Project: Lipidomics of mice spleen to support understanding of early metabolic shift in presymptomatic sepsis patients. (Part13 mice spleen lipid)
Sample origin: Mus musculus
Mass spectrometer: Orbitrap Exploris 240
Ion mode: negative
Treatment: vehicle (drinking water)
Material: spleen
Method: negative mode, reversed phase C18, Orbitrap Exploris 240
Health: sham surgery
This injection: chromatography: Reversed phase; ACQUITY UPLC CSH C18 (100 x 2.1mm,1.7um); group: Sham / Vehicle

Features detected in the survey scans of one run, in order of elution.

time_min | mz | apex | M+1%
6.32 | 871.533 | 4.4e5 | 51
6.32 | 639.127 | 3.9e5 | 50
6.32 | 773.067 | 3.5e5 | -
6.32 | 843.149 | 2.8e5 | 49
6.32 | 869.049 | 2.8e5 | -
6.32 | 768.188 | 2.6e5 | -
6.32 | 870.046 | 2.6e5 | 64
6.32 | 833.118 | 2.4e5 | 78
6.32 | 847.011 | 1.5e5 | 68
6.33 | 774.068 | 3.7e5 | 74
6.33 | 772.147 | 2.9e5 | -
6.33 | 813.547 | 2.4e5 | -
6.33 | 842.072 | 1.7e5 | -
6.33 | 808.512 | 1.6e5 | -
6.33 | 886.052 | 1.5e5 | -
6.34 | 824.061 | 3.1e5 | -
6.34 | 956.517 | 3.1e5 | 53
6.34 | 868.048 | 3.0e5 | -
6.34 | 1028.049 | 2.4e5 | 85
6.34 | 805.103 | 1.9e5 | -
6.34 | 850.120 | 1.5e5 | -
6.35 | 727.107 | 1.0e6 | 65
6.35 | 933.125 | 9.2e5 | 72
6.35 | 893.155 | 8.2e5 | 83
6.35 | 894.547 | 4.7e5 | 51
6.35 | 853.134 | 3.2e5 | 72
6.35 | 1009.131 | 2.8e5 | 85
6.35 | 1030.048 | 2.7e5 | 62
6.35 | 843.541 | 2.4e5 | 47
6.35 | 771.516 | 1.4e5 | -
6.35 | 816.531 | 1.3e5 | 49
6.36 | 952.051 | 9.9e5 | 82
6.36 | 944.020 | 4.6e5 | 65
6.36 | 942.022 | 4.1e5 | 81
6.36 | 964.075 | 3.7e5 | 59
6.36 | 812.544 | 3.3e5 | -
6.36 | 880.153 | 2.5e5 | 63
6.36 | 803.099 | 1.9e5 | -
6.36 | 932.148 | 1.7e5 | -
6.36 | 956.146 | 1.5e5 | -
6.36 | 1024.505 | 1.4e5 | -
6.38 | 341.049 | 2.4e5 | -
6.38 | 1007.149 | 2.3e5 | 85
6.39 | 493.242 | 2.4e5 | -
6.39 | 784.513 | 2.0e5 | 45
6.39 | 217.866 | 1.8e5 | -
6.40 | 257.819 | 1.8e5 | -
6.40 | 712.491 | 1.3e5 | 50
6.41 | 210.950 | 5.2e5 | -
6.41 | 221.842 | 4.6e5 | -
6.41 | 221.025 | 2.6e5 | -
6.41 | 299.002 | 2.2e5 | -
6.42 | 261.892 | 2.0e5 | -
6.43 | 219.845 | 6.9e5 | -
6.43 | 205.840 | 3.9e5 | -
6.43 | 209.834 | 1.3e5 | -
6.44 | 207.837 | 4.1e5 | -
6.44 | 215.868 | 2.9e5 | -
6.44 | 255.822 | 1.7e5 | -
6.44 | 229.920 | 1.6e5 | -
6.44 | 502.138 | 1.5e5 | -
6.44 | 229.874 | 1.3e5 | -
6.45 | 769.148 | 1.3e5 | 59
6.50 | 833.120 | 2.9e5 | -
6.51 | 869.554 | 9.4e5 | 61
6.51 | 864.163 | 4.3e5 | 77
6.52 | 816.071 | 1.1e6 | -
6.52 | 725.143 | 5.1e5 | -
6.52 | 863.163 | 4.2e5 | -
6.52 | 777.064 | 4.1e5 | -
6.52 | 867.127 | 2.5e5 | -
6.53 | 868.048 | 7.3e5 | 86
6.53 | 771.145 | 6.8e5 | 72
6.53 | 831.043 | 6.3e5 | -
6.53 | 842.146 | 5.0e5 | -
6.53 | 833.041 | 4.9e5 | -
6.53 | 768.189 | 3.5e5 | -
6.53 | 227.494 | 3.3e5 | -
6.54 | 841.072 | 8.4e5 | 43
6.54 | 878.076 | 7.9e5 | 75
6.54 | 751.160 | 6.5e5 | 65
6.54 | 843.149 | 5.8e5 | 64
6.54 | 806.041 | 5.0e5 | -
6.54 | 827.101 | 4.8e5 | -
6.54 | 876.574 | 4.5e5 | -
6.54 | 766.095 | 4.4e5 | -
6.54 | 834.116 | 4.3e5 | -
6.54 | 1420.263 | 3.2e5 | -
6.55 | 817.071 | 8.4e5 | -
6.55 | 1421.263 | 5.7e5 | 124
6.55 | 754.177 | 5.4e5 | -
6.55 | 201.071 | 3.8e5 | -
6.55 | 783.100 | 3.6e5 | -
6.55 | 825.060 | 3.4e5 | -
6.55 | 742.155 | 3.1e5 | 71
6.56 | 661.108 | 9.1e5 | 51
6.56 | 826.100 | 5.7e5 | -
6.56 | 773.143 | 4.7e5 | 63
6.56 | 800.544 | 3.9e5 | -
6.56 | 612.133 | 3.3e5 | -
6.56 | 897.083 | 3.0e5 | -
6.56 | 785.098 | 2.4e5 | -
6.57 | 567.089 | 5.5e5 | -
6.57 | 611.132 | 4.6e5 | -
6.57 | 783.062 | 4.6e5 | -
6.57 | 753.507 | 2.6e5 | -
6.58 | 203.074 | 7.1e5 | -
6.58 | 849.119 | 4.2e5 | 74
6.59 | 1009.145 | 2.5e5 | -
6.60 | 590.197 | 4.8e5 | 42
6.60 | 553.232 | 3.6e5 | -
6.60 | 788.545 | 3.3e5 | -
6.60 | 310.931 | 2.6e5 | -
6.60 | 209.834 | 1.3e5 | -
6.62 | 569.195 | 7.1e5 | -
6.62 | 571.192 | 5.3e5 | -
6.62 | 544.193 | 3.8e5 | -
6.62 | 555.229 | 2.3e5 | -
6.63 | 205.840 | 3.2e5 | -
6.63 | 252.927 | 1.4e5 | -
6.63 | 489.829 | 1.3e5 | -
6.64 | 440.889 | 4.1e5 | -
6.64 | 297.153 | 3.3e5 | -
6.64 | 508.875 | 2.9e5 | -
6.64 | 372.901 | 2.6e5 | -
6.64 | 378.918 | 2.4e5 | -
6.64 | 246.852 | 1.6e5 | -
6.65 | 421.226 | 8.5e5 | 26
6.65 | 325.184 | 7.7e5 | 15
6.65 | 242.943 | 6.6e5 | -
6.65 | 551.186 | 6.5e5 | -
6.65 | 590.333 | 5.9e5 | -
6.65 | 878.215 | 4.6e5 | -
6.65 | 288.936 | 4.2e5 | 16
6.65 | 931.678 | 3.1e5 | 47
6.65 | 248.960 | 2.8e5 | -
6.65 | 575.357 | 2.3e5 | 45
6.65 | 880.213 | 2.2e5 | -
6.65 | 248.900 | 2.1e5 | -
6.65 | 530.353 | 1.9e5 | -
6.65 | 265.148 | 1.8e5 | -
6.65 | 248.849 | 1.7e5 | -
6.65 | 226.966 | 1.6e5 | -
6.65 | 604.219 | 1.5e5 | -
6.65 | 456.862 | 1.3e5 | -
6.65 | 504.247 | 1.3e5 | -
6.66 | 610.253 | 8.4e5 | 42
6.66 | 215.868 | 8.1e5 | -
6.66 | 239.949 | 7.7e5 | -
6.66 | 311.169 | 7.0e5 | 24
6.66 | 225.897 | 6.2e5 | -
6.66 | 217.866 | 5.9e5 | -
6.66 | 599.228 | 4.6e5 | -
6.66 | 545.346 | 4.2e5 | 33
6.66 | 560.212 | 4.1e5 | -
6.66 | 339.200 | 3.7e5 | 25
6.66 | 229.920 | 3.3e5 | -
6.66 | 514.276 | 3.2e5 | 41
6.66 | 953.122 | 3.0e5 | 89
6.66 | 485.273 | 2.8e5 | -
6.66 | 887.671 | 2.8e5 | 60
6.66 | 554.221 | 2.3e5 | -
6.66 | 563.334 | 2.1e5 | -
6.66 | 239.903 | 2.0e5 | -
6.66 | 624.206 | 2.0e5 | -
6.66 | 343.994 | 1.9e5 | -
6.66 | 570.199 | 1.8e5 | -
6.66 | 231.932 | 1.8e5 | -
6.66 | 579.223 | 1.6e5 | -
6.66 | 940.574 | 1.6e5 | 85
6.66 | 597.304 | 1.6e5 | 37
6.66 | 519.327 | 1.5e5 | -
6.66 | 620.282 | 1.4e5 | -
6.66 | 320.886 | 1.4e5 | -
6.66 | 410.812 | 1.3e5 | -
6.67 | 531.350 | 5.9e5 | 43
6.67 | 486.280 | 4.3e5 | 29
6.67 | 530.270 | 3.5e5 | 46
6.67 | 566.246 | 3.5e5 | 31
6.67 | 352.853 | 2.5e5 | -
6.67 | 231.917 | 2.2e5 | -
6.67 | 227.894 | 2.2e5 | -
6.67 | 609.258 | 2.2e5 | -
6.67 | 277.184 | 1.6e5 | -
6.67 | 626.202 | 1.4e5 | -
6.68 | 241.946 | 2.4e5 | -
6.68 | 544.350 | 1.9e5 | -
6.68 | 420.841 | 1.7e5 | 28
6.68 | 760.492 | 1.3e5 | 55
6.69 | 249.978 | 8.9e5 | 7
6.69 | 967.174 | 2.0e5 | 86
6.69 | 469.781 | 1.5e5 | -
6.70 | 235.926 | 8.8e5 | -
6.70 | 737.536 | 5.4e5 | 47
6.70 | 877.126 | 2.5e5 | 75
6.70 | 205.988 | 2.0e5 | -
6.71 | 223.028 | 5.4e5 | -
6.71 | 297.047 | 1.5e5 | -
6.72 | 945.510 | 4.2e5 | 49
6.72 | 883.539 | 3.3e5 | 57
6.72 | 1013.496 | 2.2e5 | 50
6.72 | 764.555 | 2.1e5 | 46
6.72 | 491.359 | 1.9e5 | 32
6.72 | 805.524 | 1.9e5 | 46
6.72 | 1007.481 | 1.4e5 | -
6.72 | 861.546 | 1.3e5 | 46
6.73 | 877.523 | 7.2e5 | 54
6.73 | 831.527 | 1.3e5 | 72
6.73 | 1075.468 | 1.3e5 | 53
6.73 | 1450.132 | 1.3e5 | 83
6.75 | 828.094 | 3.9e5 | -
6.75 | 892.488 | 2.8e5 | 74
6.75 | 799.525 | 2.4e5 | -
6.75 | 229.874 | 2.3e5 | -
6.75 | 960.475 | 1.6e5 | 92
6.77 | 727.108 | 9.5e5 | 66
6.77 | 963.080 | 3.5e5 | 68
6.77 | 962.080 | 3.5e5 | -
6.77 | 976.132 | 2.2e5 | 68
6.77 | 803.196 | 1.2e5 | 66
6.78 | 909.550 | 6.1e5 | 53
6.78 | 933.127 | 3.4e5 | 73
6.78 | 271.921 | 1.4e5 | -
6.78 | 818.066 | 1.3e5 | 67
6.79 | 952.051 | 2.0e5 | 80
6.79 | 252.997 | 1.5e5 | -
6.80 | 738.507 | 5.8e5 | 37
6.80 | 947.177 | 2.4e5 | -
6.80 | 932.133 | 2.3e5 | -
6.80 | 1048.505 | 1.8e5 | -
6.81 | 918.547 | 5.9e5 | 55
6.81 | 935.125 | 1.7e5 | -
6.81 | 949.176 | 1.7e5 | -
6.81 | 986.534 | 1.5e5 | 64
6.81 | 969.102 | 1.3e5 | -
6.82 | 299.002 | 3.9e5 | -
6.82 | 980.517 | 3.0e5 | 59
6.82 | 840.531 | 2.6e5 | 46
6.82 | 801.128 | 1.6e5 | 71
6.82 | 799.549 | 1.3e5 | -
6.83 | 803.104 | 7.6e5 | 81
6.83 | 929.131 | 3.5e5 | 83
6.83 | 957.151 | 2.5e5 | -
6.85 | 948.179 | 1.9e5 | -
6.86 | 958.150 | 2.5e5 | 62
6.87 | 770.512 | 9.1e5 | 49
6.87 | 1007.148 | 9.0e5 | 83
6.87 | 1011.129 | 3.4e5 | 50
6.87 | 1038.078 | 3.4e5 | 97
6.87 | 956.151 | 3.3e5 | -
6.87 | 261.892 | 2.6e5 | -
6.87 | 968.101 | 2.1e5 | -
6.87 | 1020.019 | 1.8e5 | 72
6.87 | 204.974 | 1.6e5 | -
6.88 | 1028.049 | 5.1e5 | 83
6.88 | 966.103 | 1.9e5 | 84
6.88 | 1018.023 | 1.5e5 | 79
6.88 | 956.074 | 1.4e5 | 80
6.89 | 818.516 | 2.5e5 | 38
6.89 | 263.889 | 1.7e5 | -
6.89 | 958.072 | 1.6e5 | 71
6.89 | 880.485 | 1.4e5 | 38
6.91 | 341.049 | 3.0e5 | 13
6.93 | 207.837 | 3.9e5 | -
6.93 | 209.834 | 1.5e5 | -
6.94 | 205.840 | 4.0e5 | -
6.94 | 303.939 | 1.3e5 | -
6.98 | 810.528 | 2.5e5 | 54
7.01 | 221.842 | 5.7e5 | -
7.02 | 502.138 | 2.7e5 | 29
7.02 | 877.124 | 2.6e5 | 76
7.02 | 968.174 | 1.7e5 | 86
7.02 | 967.173 | 1.6e5 | -
7.03 | 219.845 | 9.4e5 | -
7.04 | 856.510 | 6.3e5 | 49
7.04 | 257.819 | 2.8e5 | -
7.04 | 986.468 | 2.4e5 | 53
7.04 | 924.498 | 2.3e5 | 46
7.04 | 1048.438 | 1.3e5 | 50
7.04 | 223.840 | 1.2e5 | -
7.06 | 918.481 | 4.6e5 | 49
7.06 | 492.109 | 2.1e5 | -
7.06 | 734.497 | 1.3e5 | -
7.07 | 979.450 | 1.8e5 | 53
7.08 | 494.106 | 1.9e5 | -
7.08 | 773.580 | 1.8e5 | 57
7.09 | 836.581 | 4.8e5 | 52
7.09 | 255.822 | 2.4e5 | -
7.11 | 902.591 | 4.8e5 | 55
7.14 | 894.092 | 1.3e5 | -
7.15 | 888.059 | 5.1e5 | 69
7.15 | 844.531 | 4.9e5 | -
7.15 | 906.502 | 3.0e5 | 50
7.15 | 710.193 | 1.9e5 | 52
7.15 | 931.200 | 1.7e5 | 49
7.16 | 916.146 | 8.4e5 | 76
7.16 | 886.060 | 4.4e5 | 63
7.16 | 859.198 | 3.5e5 | 72
7.16 | 720.222 | 3.3e5 | 60
7.16 | 701.297 | 2.8e5 | 47
7.16 | 946.071 | 2.1e5 | -
7.16 | 974.488 | 1.8e5 | 48
7.16 | 904.124 | 1.6e5 | -
7.18 | 948.069 | 2.4e5 | 68
7.18 | 815.232 | 2.4e5 | 74
7.18 | 920.167 | 2.0e5 | 81
7.18 | 766.514 | 1.7e5 | 60
7.18 | 901.245 | 1.7e5 | 64
7.18 | 931.146 | 1.6e5 | 65
7.18 | 912.518 | 1.5e5 | 48
7.18 | 930.199 | 1.4e5 | -
7.19 | 845.535 | 2.6e5 | 29
7.19 | 730.251 | 2.1e5 | 55
7.19 | 937.176 | 1.8e5 | 79
7.20 | 956.102 | 3.0e5 | 72
7.20 | 947.072 | 1.7e5 | -
7.20 | 905.125 | 1.3e5 | -
7.21 | 863.160 | 3.1e5 | 78
7.22 | 1083.494 | 4.4e5 | 58
7.22 | 1151.479 | 1.3e5 | 85
7.23 | 817.158 | 6.9e5 | 79
7.23 | 585.329 | 5.8e5 | 52
7.23 | 736.492 | 3.0e5 | 50
7.23 | 728.108 | 2.5e5 | 64
7.23 | 983.517 | 2.2e5 | 54
7.23 | 943.507 | 2.1e5 | 60
7.23 | 1030.468 | 1.8e5 | 58
7.23 | 1005.493 | 1.5e5 | 67
7.23 | 984.467 | 1.5e5 | -
7.24 | 1015.507 | 8.9e5 | 58
7.24 | 895.154 | 6.3e5 | 46
7.24 | 1021.522 | 3.8e5 | 54
7.24 | 727.107 | 3.4e5 | -
7.24 | 803.103 | 2.8e5 | 62
7.24 | 969.511 | 1.8e5 | 75
7.24 | 1099.461 | 1.4e5 | 58
7.25 | 894.155 | 6.3e5 | -
7.25 | 491.359 | 3.1e5 | -
7.25 | 1001.518 | 2.8e5 | 60
7.25 | 861.551 | 2.2e5 | 63
7.25 | 985.470 | 1.8e5 | -
7.25 | 801.126 | 1.8e5 | 73
7.25 | 1052.452 | 1.4e5 | 85
7.25 | 999.528 | 1.3e5 | 46
7.26 | 893.155 | 6.6e5 | -
7.26 | 877.214 | 3.6e5 | 74
7.26 | 231.932 | 2.5e5 | -
7.27 | 760.513 | 3.1e5 | -
7.27 | 371.066 | 2.2e5 | 26
7.28 | 1027.230 | 2.1e5 | 84
7.28 | 1085.475 | 1.5e5 | -
7.29 | 239.060 | 4.8e5 | -
7.29 | 223.028 | 4.5e5 | -
7.29 | 297.047 | 2.5e5 | 22
7.29 | 421.226 | 1.6e5 | -
7.29 | 911.523 | 1.2e5 | -
7.31 | 892.464 | 2.3e5 | -
7.31 | 761.515 | 1.5e5 | -
7.31 | 972.491 | 1.4e5 | -
7.32 | 1031.536 | 2.0e5 | 51
7.33 | 962.534 | 5.1e5 | 53
7.33 | 878.522 | 4.1e5 | 49
7.33 | 313.078 | 3.3e5 | -
7.33 | 1040.479 | 1.4e5 | 54
7.34 | 816.531 | 8.1e5 | 58
7.34 | 493.242 | 5.7e5 | -
7.34 | 803.196 | 5.1e5 | 75
7.34 | 830.494 | 3.8e5 | 51
7.34 | 910.521 | 3.3e5 | -
7.34 | 884.517 | 2.7e5 | -
7.34 | 1086.474 | 2.3e5 | -
7.34 | 889.251 | 2.0e5 | 72
7.34 | 946.493 | 2.0e5 | -
7.35 | 1024.504 | 5.2e5 | 51
7.35 | 940.540 | 2.1e5 | 71
7.36 | 911.571 | 3.8e5 | 56
7.36 | 843.549 | 3.3e5 | -
7.36 | 1017.484 | 2.3e5 | 52
7.36 | 1014.481 | 1.2e5 | -
7.37 | 1154.464 | 1.3e5 | 59
7.38 | 1092.493 | 1.7e5 | 58
7.38 | 271.921 | 1.5e5 | -
7.38 | 978.506 | 1.4e5 | -
7.39 | 346.018 | 2.5e5 | -
7.39 | 967.174 | 1.4e5 | 86
7.40 | 210.950 | 9.3e5 | -
7.40 | 256.955 | 7.7e5 | -
7.40 | 721.500 | 2.0e5 | 36
7.40 | 844.542 | 1.6e5 | -
7.41 | 879.593 | 1.8e5 | -
7.42 | 204.974 | 1.4e5 | -
7.42 | 876.472 | 1.2e5 | -
7.44 | 205.840 | 2.9e5 | -
7.44 | 215.868 | 2.8e5 | -
7.44 | 261.892 | 1.8e5 | -
7.44 | 814.500 | 1.7e5 | -
7.44 | 504.134 | 1.4e5 | -
7.44 | 308.908 | 1.3e5 | -
7.45 | 720.497 | 4.5e5 | -
7.45 | 221.842 | 4.0e5 | -
